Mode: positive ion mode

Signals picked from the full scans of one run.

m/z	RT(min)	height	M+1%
336.326	16.18	2.2e2	-
337.334	16.18	4.8e1	-
338.344	16.18	6.7e1	-
184.986	16.18	5.4e1	-
606.599	16.18	4.8e1	-
182.972	16.23	6.7e1	-
141.963	16.32	9.3e1	-
182.970	16.34	6.0e1	-
184.985	16.38	5.0e1	-
144.984	16.47	9.5e1	-
101.071	16.48	1.5e2	-
141.960	16.49	6.8e1	-
610.184	16.51	1.1e2	59
146.983	16.54	5.4e1	-
413.265	16.66	7.9e2	31
803.537	16.66	1.6e2	64
279.159	16.66	6.2e1	-
391.284	16.67	4.9e2	-
149.024	16.67	1.3e2	-
393.299	16.68	2.4e2	30
371.320	16.68	6.0e1	-
536.163	16.83	2.3e2	52
537.163	16.84	1.5e2	-
413.269	16.92	7.2e1	-
273.170	16.95	4.6e1	-
675.672	17.00	5.8e2	47
250.177	17.00	3.4e2	-
321.315	17.00	2.4e2	27
338.877	17.00	2.2e2	-
266.174	17.00	1.5e2	-
339.890	17.00	7.3e1	-
340.528	17.00	6.2e1	-
226.182	17.00	5.9e1	-
338.314	17.01	2.5e3	-
339.334	17.01	1.9e3	-
228.196	17.01	1.8e2	16
406.324	17.01	1.2e2	-
340.354	17.01	3.7e2	-
312.329	17.02	1.3e2	-
144.983	17.08	8.3e1	-
273.166	17.08	4.9e1	-
273.170	17.13	4.6e1	-
685.437	17.15	1.6e2	53
708.506	17.15	9.1e1	45
663.450	17.15	8.0e1	-
750.517	17.15	5.8e1	-
694.493	17.15	5.5e1	-
664.466	17.15	4.7e1	-
708.514	17.16	7.7e1	53
750.529	17.16	6.3e1	-
763.511	17.17	1.0e2	-
443.331	17.29	6.2e1	-
399.306	17.29	5.4e1	-
338.342	17.39	9.1e1	-
594.592	17.51	4.4e1	-
620.605	17.53	4.8e1	-
102.128	17.57	6.6e1	12
273.169	17.57	4.9e1	-
146.980	17.61	1.8e2	10
498.907	17.62	4.9e1	-
265.965	17.63	6.4e1	-
362.927	17.63	5.5e1	-
430.912	17.65	8.3e1	-
226.953	17.66	1.4e2	-
608.608	17.68	4.7e1	-
578.553	17.72	4.6e1	-
338.344	17.74	6.0e1	20
144.981	17.79	4.3e2	-
146.981	17.79	2.5e2	-
103.956	17.79	1.5e2	-
486.826	17.79	7.8e1	-
184.983	17.81	5.7e2	-
143.958	17.81	4.8e2	-
139.986	17.81	4.8e2	-
100.508	17.81	4.0e2	-
140.994	17.81	3.7e2	-
494.808	17.81	3.6e2	-
111.522	17.81	2.2e2	-
113.015	17.81	1.4e2	-
112.516	17.81	1.4e2	-
149.955	17.82	3.4e2	-
151.951	17.82	2.2e2	-
153.952	17.82	1.7e2	-
421.797	17.82	1.0e2	-
375.793	17.82	6.1e1	-
313.901	17.82	6.0e1	-
111.017	17.83	6.1e2	-
112.016	17.83	3.0e2	-
223.991	17.83	1.5e2	-
270.890	17.83	1.3e2	-
128.953	17.83	2.0e2	-
303.881	17.83	1.5e2	-
270.886	17.83	1.2e2	-
145.936	17.83	8.8e1	-
169.979	17.83	8.3e1	-
239.890	17.83	7.5e1	-
115.967	17.84	4.5e1	-
154.986	17.86	1.6e2	-
358.811	17.87	5.9e1	-
241.883	17.88	4.9e2	26
282.910	17.88	1.3e2	29
213.890	17.88	8.1e1	-
254.914	17.88	6.7e1	-
172.958	17.88	1.3e2	-
131.930	17.88	1.0e2	-
293.858	17.89	5.2e1	-
199.981	17.90	8.4e1	-
171.995	17.90	6.7e1	-
184.984	17.90	5.2e1	-
453.789	17.92	5.5e1	-
145.931	17.92	4.6e1	-
158.960	17.93	4.8e2	-
112.959	17.93	5.5e1	-
156.970	17.93	5.4e1	-
110.018	17.94	2.2e2	-
154.989	17.94	1.8e2	-
111.977	17.94	1.2e2	-
275.889	17.94	5.3e1	-
159.970	17.95	7.9e1	-
171.991	17.95	6.1e1	-
494.802	17.95	4.7e1	-
130.966	17.96	2.7e2	10
408.787	17.96	8.5e1	-
453.784	17.96	7.6e1	-
182.984	17.97	2.4e2	-
147.969	17.97	7.5e1	-
259.892	17.97	5.0e1	-
141.956	18.00	6.6e2	-
114.967	18.00	6.9e1	-
258.888	18.02	2.1e2	-
159.968	18.02	9.4e1	-
142.963	18.02	7.9e1	-
113.961	18.04	5.9e2	-
258.884	18.04	1.9e2	-
287.889	18.05	1.5e2	-
363.790	18.06	7.7e1	-
111.973	18.09	8.0e1	-
139.964	18.09	7.6e1	-
246.864	18.15	1.9e2	11
139.968	18.15	7.6e1	-
363.795	18.15	5.9e1	24
159.970	18.18	7.7e1	-
258.885	18.24	1.0e2	-
408.786	18.29	4.9e1	-
182.986	18.32	6.4e1	-
142.962	18.40	6.4e1	-
139.968	18.42	5.4e1	-
246.868	18.49	4.4e1	-
186.958	18.51	5.7e1	-
143.961	18.63	4.5e1	-
128.954	18.65	4.9e1	-
118.944	18.74	4.9e1	-
130.966	18.76	5.4e1	-
130.968	19.00	5.3e1	-
145.932	19.03	4.7e1	-
118.945	19.10	4.6e1	-
128.953	19.13	5.0e1	-
145.930	19.25	5.4e1	-
145.934	19.28	5.0e1	-
